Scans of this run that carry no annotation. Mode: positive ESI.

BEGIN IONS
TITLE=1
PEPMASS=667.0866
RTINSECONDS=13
191.0733 13
219.0773 4
226.9503 5
327.0499 7
540.0130 5
622.0264 100
623.0369 17
END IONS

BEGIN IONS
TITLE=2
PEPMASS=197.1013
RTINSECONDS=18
81.0451 6
83.0334 4
83.0560 15
93.0422 6
95.0655 4
110.0696 100
111.0617 4
156.0862 14
END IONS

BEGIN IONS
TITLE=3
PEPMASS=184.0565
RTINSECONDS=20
83.0562 7
91.0515 5
109.0739 100
110.0757 12
119.0486 8
120.0589 8
121.0824 5
123.0617 5
124.0753 5
128.9758 5
136.0038 5
136.0740 11
139.9987 4
140.1231 4
154.1116 5
184.0569 4
END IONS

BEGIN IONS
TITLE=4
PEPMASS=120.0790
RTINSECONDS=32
77.0358 11
91.0532 34
102.0460 11
103.0532 100
104.0588 12
118.0624 10
120.0801 14
END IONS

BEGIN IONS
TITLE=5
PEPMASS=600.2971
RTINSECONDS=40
129.1008 42
136.0591 12
214.1161 12
222.1241 11
228.0486 18
240.1326 73
241.1360 11
245.0745 29
262.1009 34
311.2041 23
321.1920 39
339.2004 63
340.2053 15
408.2016 10
436.2199 17
453.2437 12
454.2319 13
600.3005 100
END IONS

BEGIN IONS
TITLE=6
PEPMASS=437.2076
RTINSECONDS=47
86.0974 8
110.0706 52
136.0748 64
137.0765 7
156.0747 95
157.0769 8
203.1015 100
204.1015 10
207.1130 25
269.1596 4
391.2098 9
419.2022 4
END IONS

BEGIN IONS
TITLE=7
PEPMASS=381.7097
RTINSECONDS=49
84.0765 10
91.0541 14
110.0686 18
119.0477 11
120.0769 19
129.0644 8
129.1000 37
130.0469 14
136.0738 100
137.0780 9
147.0424 16
156.0738 14
165.0981 15
186.0924 8
211.1149 9
215.1377 36
239.1505 29
240.1290 12
END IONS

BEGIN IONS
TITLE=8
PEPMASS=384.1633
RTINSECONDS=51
91.0521 29
110.0694 20
119.0497 19
120.0780 100
121.0821 37
127.0846 19
129.0990 76
130.0495 38
136.0747 87
147.0719 22
165.0962 22
173.0908 25
173.1316 31
188.1015 22
211.1187 23
239.1057 20
240.1420 23
241.0841 19
END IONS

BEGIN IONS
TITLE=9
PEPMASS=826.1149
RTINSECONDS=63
188.0679 40
189.0746 5
205.0913 13
622.0278 100
623.0377 14
END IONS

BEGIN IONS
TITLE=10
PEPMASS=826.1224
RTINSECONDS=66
188.0678 42
189.0709 5
205.0934 11
622.0275 100
623.0338 14
END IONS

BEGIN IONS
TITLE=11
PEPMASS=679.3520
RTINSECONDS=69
110.0694 26
147.0789 12
155.0891 38
244.1292 77
248.1114 9
249.0966 19
266.1209 71
271.1713 11
288.1049 8
299.1639 15
305.1330 18
323.1475 40
401.1948 9
408.2341 44
436.2312 100
437.2333 29
622.0398 12
679.3578 86
END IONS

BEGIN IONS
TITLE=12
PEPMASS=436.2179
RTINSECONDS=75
138.0529 5
146.0579 3
169.0547 7
188.0708 4
189.0674 3
193.0995 4
211.1020 31
262.1511 7
266.1091 8
290.1420 7
308.1578 63
309.1623 13
391.1352 4
391.1931 56
392.2051 13
419.1849 19
420.1908 5
436.2191 100
END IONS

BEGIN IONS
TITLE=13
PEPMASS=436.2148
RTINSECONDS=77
116.0777 5
129.0983 4
136.0707 4
138.0508 10
169.0580 7
169.0963 4
203.1049 7
211.1064 31
227.1154 4
261.1164 4
308.1575 60
309.1574 10
391.1953 58
392.1921 4
392.2252 4
419.1947 21
420.1927 7
436.2189 100
END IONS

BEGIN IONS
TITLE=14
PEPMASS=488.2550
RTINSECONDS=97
120.0784 25
122.0514 9
126.0434 9
147.0739 15
171.0734 26
182.0416 26
197.1249 9
199.0711 17
211.1407 11
217.1317 51
218.1382 10
229.1483 95
230.1470 14
244.1248 100
245.1350 32
246.1292 20
341.1796 41
342.1887 14
END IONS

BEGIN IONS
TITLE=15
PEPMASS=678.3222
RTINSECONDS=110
147.0742 12
217.0678 9
235.0825 38
236.0864 9
244.1303 100
245.1307 13
304.1039 88
305.1061 9
322.1137 71
323.1172 12
332.1451 16
389.1906 23
407.2050 43
417.1872 70
418.1924 23
435.2003 59
436.2128 15
678.3240 67
END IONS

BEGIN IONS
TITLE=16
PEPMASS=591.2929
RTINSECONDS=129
110.0688 33
148.0596 20
157.0946 21
185.0871 23
187.1071 24
203.1013 14
217.1182 16
223.1513 73
235.0840 20
239.1550 17
251.1489 31
332.1455 100
333.1415 17
361.1890 36
424.7163 19
460.2563 18
582.2784 15
591.2916 76
END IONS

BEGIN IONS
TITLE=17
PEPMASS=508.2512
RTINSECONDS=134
110.0701 100
116.0745 10
171.0781 7
209.1033 19
213.1225 15
223.1530 7
227.0698 8
227.1146 79
228.1186 8
244.1620 7
265.1184 8
294.1836 9
310.0993 8
391.2050 45
392.2122 14
419.2042 23
490.2511 9
508.2539 71
END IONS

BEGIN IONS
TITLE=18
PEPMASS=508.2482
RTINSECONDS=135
86.0951 5
110.0714 100
111.0730 9
156.0772 8
181.1059 5
209.1050 17
213.1231 27
223.1548 6
227.1155 80
228.1175 10
310.1774 14
340.2018 5
373.2037 5
391.2105 52
392.2116 13
419.2078 34
420.2097 14
437.2085 7
END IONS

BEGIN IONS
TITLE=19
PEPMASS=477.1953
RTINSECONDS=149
138.0512 7
215.1377 12
235.0706 17
236.0729 3
237.1196 43
238.1233 6
249.0824 4
263.0636 21
281.0739 20
378.1253 80
379.1284 15
477.1980 100
END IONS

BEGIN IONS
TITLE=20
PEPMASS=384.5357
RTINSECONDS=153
101.0718 9
110.0718 100
111.0738 9
155.0926 47
166.0610 9
183.1474 10
207.1264 18
217.1149 16
221.1026 11
235.1184 31
237.1267 14
249.0996 27
259.1320 26
266.1244 60
315.1473 11
328.1421 9
345.1701 8
363.1785 27
END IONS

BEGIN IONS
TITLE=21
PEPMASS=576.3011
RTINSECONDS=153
110.0687 14
120.0791 9
155.0918 16
207.1235 10
217.1192 78
218.1201 8
235.1186 33
259.1336 15
266.1245 46
314.1729 100
315.1699 22
331.1611 11
363.1798 37
419.7225 11
428.2159 21
500.2357 15
573.3195 12
576.3035 8
END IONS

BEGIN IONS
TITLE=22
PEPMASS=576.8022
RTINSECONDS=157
110.0711 21
155.0912 24
217.1175 68
218.1221 10
235.1172 31
245.1261 9
249.0980 14
259.1324 9
266.1267 35
314.1690 100
315.1584 15
331.1562 10
363.1780 37
405.7192 8
419.7169 16
428.2153 17
500.2400 15
573.3182 12
END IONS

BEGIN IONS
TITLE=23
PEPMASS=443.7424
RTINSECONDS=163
110.0687 12
129.1018 18
155.0918 10
166.0589 23
201.1209 18
207.1233 18
208.1067 11
217.1153 87
235.1179 100
236.1223 24
266.1209 11
276.1272 9
294.1211 11
314.1719 27
339.2064 10
363.1779 38
364.1779 11
391.1714 24
END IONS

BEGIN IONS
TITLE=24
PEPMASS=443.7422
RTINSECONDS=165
110.0725 24
111.0728 9
183.1473 25
199.1085 19
209.0917 13
217.1165 61
218.1239 9
235.1184 100
236.1177 10
266.1179 10
292.2032 20
294.1197 11
314.1683 34
328.1909 10
328.6961 10
363.1784 24
364.1816 10
391.1670 16
END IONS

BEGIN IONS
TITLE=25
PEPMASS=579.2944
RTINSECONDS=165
110.0711 15
199.1049 8
209.0909 6
217.1167 100
218.1190 10
226.1175 12
235.1197 15
243.1486 8
244.1278 7
259.1333 7
266.1240 17
314.1701 31
315.1524 9
315.1728 8
337.1473 9
354.1736 8
363.1763 11
469.2038 10
END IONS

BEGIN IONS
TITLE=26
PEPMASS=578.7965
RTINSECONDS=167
129.1003 6
203.1008 5
209.0901 10
217.1170 100
218.1211 13
226.1165 9
235.1158 12
244.1297 8
259.1351 5
266.1222 14
314.1720 30
315.1537 8
337.1498 11
354.1764 11
363.1798 15
469.2072 8
500.2382 8
578.7943 12
END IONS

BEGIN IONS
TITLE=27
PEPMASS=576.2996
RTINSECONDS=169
110.0698 14
120.0788 12
155.0894 18
198.1214 11
217.1185 100
218.1212 11
226.1176 23
235.1181 42
245.1281 21
249.0978 11
259.1301 10
266.1209 31
314.1698 72
315.1683 14
331.1600 25
363.1769 34
428.2134 47
429.2206 11
END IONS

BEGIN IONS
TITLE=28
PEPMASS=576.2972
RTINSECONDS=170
110.0691 21
126.0546 13
155.0897 12
217.1199 92
218.1257 11
226.1173 21
235.1172 28
245.1249 29
266.1220 36
314.1682 100
315.1590 14
331.1601 21
363.1733 33
391.1674 10
428.2126 42
429.2121 17
500.2303 13
573.3189 13
END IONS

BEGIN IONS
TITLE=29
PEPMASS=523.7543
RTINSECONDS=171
110.0690 44
129.1015 28
133.0594 15
147.1187 9
170.0401 17
217.1172 100
218.1208 14
227.1144 29
244.1280 13
314.1667 23
315.1655 9
348.1485 33
376.1487 41
377.1562 11
394.1588 85
395.1567 10
436.1777 11
444.2778 9
END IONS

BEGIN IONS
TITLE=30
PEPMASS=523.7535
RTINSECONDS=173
110.0697 38
129.1012 41
201.1218 35
217.1177 100
218.1193 11
227.0634 11
227.1101 36
229.1171 18
231.0944 13
242.1861 12
245.1125 90
314.1660 13
348.1407 13
358.1632 13
376.1483 21
394.1585 55
395.1562 11
436.1798 12
END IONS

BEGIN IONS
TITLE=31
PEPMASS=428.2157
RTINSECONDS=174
110.0700 98
155.0919 28
166.0620 34
183.1495 21
207.1232 23
217.1182 49
235.1192 35
252.0811 24
266.1247 53
269.1057 100
296.1631 23
302.1479 42
324.6554 27
363.1757 38
380.1703 48
380.6675 22
391.1729 21
397.1682 67
END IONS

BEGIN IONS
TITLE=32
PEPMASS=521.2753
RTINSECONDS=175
110.0696 9
129.0996 42
133.0599 12
199.1061 17
201.1211 34
217.1172 100
227.1018 10
229.1150 13
230.1269 8
231.0947 21
244.0937 12
244.1230 19
245.1117 56
259.0899 12
346.1642 11
358.1594 8
359.1060 9
443.2152 10
END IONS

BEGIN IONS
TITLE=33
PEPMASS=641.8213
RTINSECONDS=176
215.1347 7
217.1167 57
218.1190 7
235.1187 17
266.1256 15
269.1057 28
314.1703 100
315.1723 13
324.6519 6
363.1801 22
366.1642 6
380.1733 13
380.6738 7
391.1801 10
397.1612 22
573.3236 10
631.2901 7
641.8200 6
END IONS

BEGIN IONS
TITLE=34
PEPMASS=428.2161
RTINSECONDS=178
110.0704 66
148.0880 17
166.0582 25
207.1212 26
208.1117 17
217.1140 54
235.1198 46
241.1123 21
252.0792 24
252.1388 18
266.1234 48
269.1053 100
302.1451 44
324.6537 35
363.1805 36
380.1690 43
391.1777 19
397.1657 45
END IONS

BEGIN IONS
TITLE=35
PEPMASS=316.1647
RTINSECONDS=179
112.0840 14
115.0840 5
140.0788 5
141.1004 7
157.1074 5
183.1222 22
185.0943 5
195.0759 10
200.1490 26
212.1016 6
213.0862 19
214.0892 5
227.1123 14
255.1084 16
272.1339 100
273.1362 10
298.1501 5
END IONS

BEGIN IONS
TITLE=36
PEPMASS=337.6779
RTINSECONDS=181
84.0429 7
101.0709 4
130.0485 45
136.0747 41
137.0770 5
141.0982 4
143.1165 51
147.0757 59
148.0788 8
171.1127 7
227.1022 24
228.1058 5
233.1269 65
234.1330 10
244.1286 100
245.1312 10
261.1238 17
END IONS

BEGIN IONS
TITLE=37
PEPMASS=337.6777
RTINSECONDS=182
130.0484 39
131.0515 4
136.0748 43
137.0782 5
143.1160 43
144.1193 9
147.0747 64
171.1089 5
227.1017 27
233.1274 50
234.1308 11
244.1263 100
245.1298 14
261.1214 11
END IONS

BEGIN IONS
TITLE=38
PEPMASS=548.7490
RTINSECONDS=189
129.0646 11
167.0774 11
181.0955 10
183.1473 13
195.0721 12
213.0838 15
226.0809 11
229.1528 100
240.0899 10
241.0805 32
243.1055 20
244.0918 19
258.1049 17
337.1114 14
355.1255 12
369.1393 24
466.1529 11
483.1809 19
END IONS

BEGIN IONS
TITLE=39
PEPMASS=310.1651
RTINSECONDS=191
104.0515 18
120.0784 28
129.1010 20
130.0854 22
131.0882 5
132.0790 4
147.1109 33
181.0953 5
209.1280 6
217.1324 44
218.1353 7
226.1548 16
227.1461 5
244.1645 100
245.1253 12
245.1670 15
300.1670 16
301.1747 5
END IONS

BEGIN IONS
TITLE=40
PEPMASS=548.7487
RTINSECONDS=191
84.0443 22
101.0720 22
110.0710 21
159.0893 19
167.0788 16
199.0699 15
213.0832 28
217.0778 17
226.0878 15
227.0629 18
229.1536 100
230.1523 20
241.0816 30
243.1065 17
244.0928 31
245.0761 29
285.0862 15
369.1406 29
END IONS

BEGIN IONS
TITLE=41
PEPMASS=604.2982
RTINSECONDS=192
116.0691 14
136.0742 42
169.1326 57
197.1275 63
227.1015 78
233.1275 73
245.1130 13
261.1224 100
262.1261 15
326.1702 85
327.1727 14
342.1803 13
360.1922 40
441.2341 28
461.2383 18
489.2352 85
490.2384 22
604.2997 67
END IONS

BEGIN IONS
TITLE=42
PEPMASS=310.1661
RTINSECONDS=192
104.0508 24
120.0789 43
129.1009 26
130.0851 33
147.1108 51
148.1139 5
153.1028 5
181.0956 11
209.1271 5
217.1323 47
218.1373 10
226.1534 18
227.1395 8
244.1650 100
245.1265 15
245.1671 22
251.1132 7
300.1701 16
END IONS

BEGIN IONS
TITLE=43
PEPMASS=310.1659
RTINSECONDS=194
84.0786 10
104.0506 10
120.0796 31
129.0986 27
130.0856 29
147.1120 33
201.1047 5
209.1214 5
211.1150 4
217.1317 30
226.1549 21
244.1646 100
245.1293 10
245.1671 13
251.1225 5
300.1624 7
301.1670 5
END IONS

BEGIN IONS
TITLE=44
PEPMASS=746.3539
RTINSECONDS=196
217.1315 37
226.1529 14
244.1629 53
245.1234 5
245.1673 9
259.0754 12
292.1271 6
315.1651 5
328.1320 6
356.1276 9
411.2056 7
475.2041 11
476.1945 4
488.2867 10
682.3547 49
683.3569 24
684.3585 5
746.3567 100
END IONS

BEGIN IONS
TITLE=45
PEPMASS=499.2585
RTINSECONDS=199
110.0705 19
155.0916 19
181.0947 13
191.0794 19
199.1048 9
217.1170 100
266.1218 13
302.1562 9
314.1704 53
318.1570 12
346.1519 56
347.1522 9
363.1765 40
364.1824 12
446.2151 30
447.2172 10
474.2112 95
475.2120 24
END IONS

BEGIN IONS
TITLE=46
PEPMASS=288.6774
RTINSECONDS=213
110.0700 100
111.0735 8
116.0682 20
178.1332 60
179.1344 7
206.1262 5
223.1536 55
224.1617 6
251.1476 20
252.1520 6
END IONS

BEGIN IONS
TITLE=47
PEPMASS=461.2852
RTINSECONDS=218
98.0589 13
110.0710 51
126.0526 10
157.0962 22
169.1316 16
178.1327 25
183.1497 18
197.1282 27
205.0993 14
217.1364 11
223.1545 73
229.1535 75
251.1497 44
263.1382 100
264.1394 25
348.1866 12
360.1921 68
361.1978 19
END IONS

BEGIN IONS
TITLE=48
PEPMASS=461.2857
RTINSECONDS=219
110.0700 28
157.0946 6
169.1321 19
178.1339 15
183.1492 15
195.1122 7
197.1284 19
205.1018 9
217.1310 7
223.1544 40
229.1546 35
230.1553 8
251.1498 38
263.1379 100
264.1382 21
348.1863 14
360.1926 64
361.1932 29
END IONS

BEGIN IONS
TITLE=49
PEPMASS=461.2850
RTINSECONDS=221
98.0593 14
110.0700 20
129.1002 9
157.0969 8
169.1317 21
170.1369 8
178.1316 15
195.1098 9
197.1275 16
217.1321 9
223.1544 26
229.1538 18
251.1451 19
263.1385 100
264.1414 32
348.1876 17
360.1923 59
361.1927 24
END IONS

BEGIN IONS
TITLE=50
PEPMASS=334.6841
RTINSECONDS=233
86.0925 27
88.0378 21
96.0772 10
125.0687 22
139.0853 10
141.0996 24
156.1002 56
167.0815 58
183.1137 17
184.1020 26
195.0732 26
201.1221 100
202.1233 13
212.1028 51
229.1556 43
239.1364 19
267.1335 18
309.1441 26
END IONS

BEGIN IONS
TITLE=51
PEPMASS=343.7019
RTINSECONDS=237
112.0856 30
120.0780 10
127.0850 28
140.0787 7
154.0956 13
155.0812 29
157.1068 17
169.1065 80
170.1108 7
172.1068 7
186.1335 43
197.1018 46
214.1293 100
215.1327 8
217.1292 14
229.1536 29
294.1562 10
311.1815 21
END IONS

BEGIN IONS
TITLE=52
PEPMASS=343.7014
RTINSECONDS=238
112.0842 34
113.0673 9
120.0780 8
127.0830 29
140.0800 8
154.0964 14
155.0791 30
157.1055 15
169.1060 86
170.1095 8
186.1317 46
197.1011 47
214.1275 100
215.1268 13
217.1315 22
229.1522 27
274.1515 7
311.1803 15
END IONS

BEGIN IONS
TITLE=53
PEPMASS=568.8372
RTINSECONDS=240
115.0859 4
129.1009 6
133.0591 6
198.1230 8
213.0858 18
226.1171 40
227.1216 5
230.1120 100
231.1151 11
243.1332 5
339.2013 20
440.2498 4
468.2448 35
469.2480 8
553.3353 4
END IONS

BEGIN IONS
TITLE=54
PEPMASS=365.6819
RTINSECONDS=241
84.0811 5
104.0519 8
120.0790 14
122.0585 5
129.1012 17
130.0841 17
139.0841 4
147.1117 32
167.0800 100
168.0834 11
209.1301 5
215.0831 5
217.1320 36
226.1530 16
227.1376 5
244.1638 77
245.1255 11
245.1673 16
END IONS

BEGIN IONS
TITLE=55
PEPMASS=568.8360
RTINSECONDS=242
129.1007 7
133.0587 6
198.1220 7
213.0849 23
226.1172 43
227.1203 4
230.1118 100
231.1145 12
243.1340 5
339.2001 21
340.2025 5
468.2433 32
469.2470 10
553.3358 4
END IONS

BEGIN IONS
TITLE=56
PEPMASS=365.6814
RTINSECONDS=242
104.0532 14
110.0678 5
120.0784 17
122.0582 9
129.1008 15
130.0833 28
130.1176 5
147.1123 42
148.1090 5
151.0820 6
167.0793 100
168.0843 9
217.1319 44
226.1522 11
227.1451 5
244.1637 90
245.1251 9
245.1615 10
END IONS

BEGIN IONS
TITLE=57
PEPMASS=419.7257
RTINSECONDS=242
120.0782 14
127.0847 20
133.0593 13
155.0800 93
183.1469 53
213.0849 42
217.1307 90
218.1355 13
230.1112 100
231.1159 12
240.1672 29
245.1263 48
252.1310 37
257.1264 9
337.2214 55
338.2242 11
365.2173 13
399.2015 23
END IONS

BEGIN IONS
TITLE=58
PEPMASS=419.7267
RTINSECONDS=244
120.0788 9
127.0844 11
133.0600 9
138.1254 8
155.0798 100
156.0838 8
183.1467 64
213.0849 35
217.1317 67
230.1118 88
231.1139 10
240.1671 21
245.1264 34
252.1312 31
337.2207 45
338.2256 9
365.2165 15
399.2009 19
END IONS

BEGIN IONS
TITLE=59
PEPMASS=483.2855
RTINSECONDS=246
126.0511 6
167.0824 6
169.1322 7
183.1489 30
184.1555 6
195.1114 6
211.1420 28
212.1405 6
215.1369 100
216.1399 11
230.1152 6
294.1849 8
308.1967 12
312.1856 9
365.2141 7
391.2345 23
409.2393 15
426.2694 8
END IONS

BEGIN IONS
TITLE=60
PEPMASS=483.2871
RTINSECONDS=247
86.0949 8
126.0542 11
167.0794 7
169.1327 10
183.1469 31
195.0731 7
211.1430 37
213.0889 6
215.1370 100
216.1440 17
230.1122 7
284.1188 8
308.1960 22
312.1893 11
365.2194 8
391.2329 8
409.2417 17
426.2731 8
END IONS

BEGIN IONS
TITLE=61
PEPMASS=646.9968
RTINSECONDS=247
120.0788 54
195.1098 43
226.1172 44
235.1184 29
266.1235 44
278.1469 40
323.1739 24
331.1600 93
363.1743 61
395.2268 37
405.7185 29
419.7214 36
420.2169 30
428.2139 100
429.2165 33
558.2967 24
616.8278 33
628.2962 31
END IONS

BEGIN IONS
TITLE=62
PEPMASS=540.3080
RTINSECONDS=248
141.1010 9
155.1163 18
183.1094 15
183.1467 13
195.1098 8
200.1375 66
201.1397 9
211.1419 15
215.1370 100
216.1389 9
228.1332 8
230.1114 9
308.1956 19
312.1915 9
391.2286 14
409.2426 13
426.2696 7
537.2997 14
END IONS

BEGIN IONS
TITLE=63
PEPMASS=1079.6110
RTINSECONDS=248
215.1411 5
228.1350 6
308.1942 11
409.2435 10
537.3071 7
620.3422 6
636.3733 5
638.3525 26
639.3509 11
764.4211 9
765.4322 5
834.4793 6
852.4861 93
853.4904 37
854.4933 12
865.4779 28
866.4819 12
1079.6146 100
END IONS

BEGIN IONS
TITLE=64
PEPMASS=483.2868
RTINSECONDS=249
98.0587 6
126.0528 6
183.1463 26
195.1109 9
211.1425 29
212.1442 6
215.1377 100
216.1382 7
266.1185 6
294.1784 10
302.1434 6
308.1929 34
312.1913 15
313.1550 5
391.2388 8
392.2341 5
409.2448 9
440.2520 6
END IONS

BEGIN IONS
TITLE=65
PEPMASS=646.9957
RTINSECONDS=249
120.0781 29
195.1108 20
226.1177 25
235.1180 16
244.1325 19
266.1223 29
278.1498 24
296.1623 21
331.1608 30
341.1827 18
419.7195 33
420.2182 16
428.2141 100
429.2160 17
573.3132 19
616.8344 17
617.3347 17
628.2930 16
END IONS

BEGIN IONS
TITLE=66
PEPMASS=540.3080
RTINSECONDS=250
126.0540 8
141.1004 11
155.1173 20
183.1117 15
183.1466 16
195.1121 13
200.1377 78
201.1427 9
211.1423 13
215.1380 100
216.1405 10
228.1342 10
230.1141 8
294.1792 8
308.1958 22
391.2337 12
409.2444 17
537.3075 14
END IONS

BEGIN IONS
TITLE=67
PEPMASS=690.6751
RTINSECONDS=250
120.0791 29
195.1099 19
212.1374 24
226.1193 31
269.1045 29
278.1490 20
296.1612 20
323.1712 25
331.1584 45
363.1792 18
380.1733 25
395.2289 21
397.1648 28
428.2157 100
429.2155 20
485.2384 28
673.3378 19
682.3510 19
END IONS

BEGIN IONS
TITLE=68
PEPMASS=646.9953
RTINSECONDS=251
110.0729 31
120.0823 58
198.1218 29
212.1395 45
226.1166 49
235.1188 33
266.1253 53
278.1510 44
296.1589 45
323.1674 50
331.1602 69
341.1829 39
363.1785 43
419.7147 40
428.2147 100
558.2943 29
607.8187 33
616.8280 29
END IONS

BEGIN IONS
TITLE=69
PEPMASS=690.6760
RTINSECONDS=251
120.0785 30
195.1114 24
212.1382 19
226.1185 33
269.1065 35
278.1488 19
296.1647 17
314.1368 16
323.1685 34
331.1609 52
363.1770 19
380.1714 23
395.2288 24
397.1640 23
428.2144 100
429.2148 25
682.3622 21
682.8459 17
END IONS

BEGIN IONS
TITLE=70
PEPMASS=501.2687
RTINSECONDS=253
127.0852 17
136.0736 70
155.0787 26
169.1314 37
181.0967 50
197.1283 32
209.0923 10
215.1376 100
216.1423 15
230.1140 8
241.0813 9
258.1045 9
272.1586 24
275.0983 13
292.1273 34
338.1365 8
355.1599 8
421.1668 17
END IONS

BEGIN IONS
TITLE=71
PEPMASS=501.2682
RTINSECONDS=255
86.0928 18
101.0699 21
127.0836 43
136.0750 61
169.1309 70
181.0981 30
197.1275 63
198.1243 29
199.1063 25
209.0924 22
213.0852 45
215.1367 100
226.1174 82
230.1118 92
272.1537 19
292.1274 52
339.2021 46
468.2454 54
END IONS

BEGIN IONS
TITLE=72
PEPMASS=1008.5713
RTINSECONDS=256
226.1171 11
230.1122 12
325.1864 8
339.2031 12
438.2757 10
468.2488 15
567.3148 34
568.3204 12
581.3300 15
582.3331 6
652.4059 7
680.4008 66
681.4000 16
751.4772 11
779.4674 100
780.4693 44
781.4709 7
1008.5750 85
END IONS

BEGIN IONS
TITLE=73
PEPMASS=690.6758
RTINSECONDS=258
120.0782 35
195.1130 22
226.1160 40
229.1582 32
235.1181 21
269.1039 21
278.1496 25
296.1563 22
323.1691 27
331.1631 45
380.1666 28
395.2314 29
397.1621 25
428.2154 100
429.2128 35
573.3181 23
673.3361 23
682.8557 21
END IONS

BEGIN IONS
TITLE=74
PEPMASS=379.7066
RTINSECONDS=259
118.0873 9
120.0793 15
141.0991 14
143.1166 13
169.0957 12
169.1324 10
171.1140 16
183.1116 22
197.1243 9
199.1075 34
217.1322 100
218.1389 17
227.1027 38
229.1172 27
245.1277 35
268.1649 13
326.1671 9
344.1802 13
END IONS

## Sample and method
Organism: Staphylococcus aureus
Mass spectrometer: impact
Method: positive polarity, MS2
Time: 4.00 h
Medium: RPMI + 10% LB
Strain: D712
Data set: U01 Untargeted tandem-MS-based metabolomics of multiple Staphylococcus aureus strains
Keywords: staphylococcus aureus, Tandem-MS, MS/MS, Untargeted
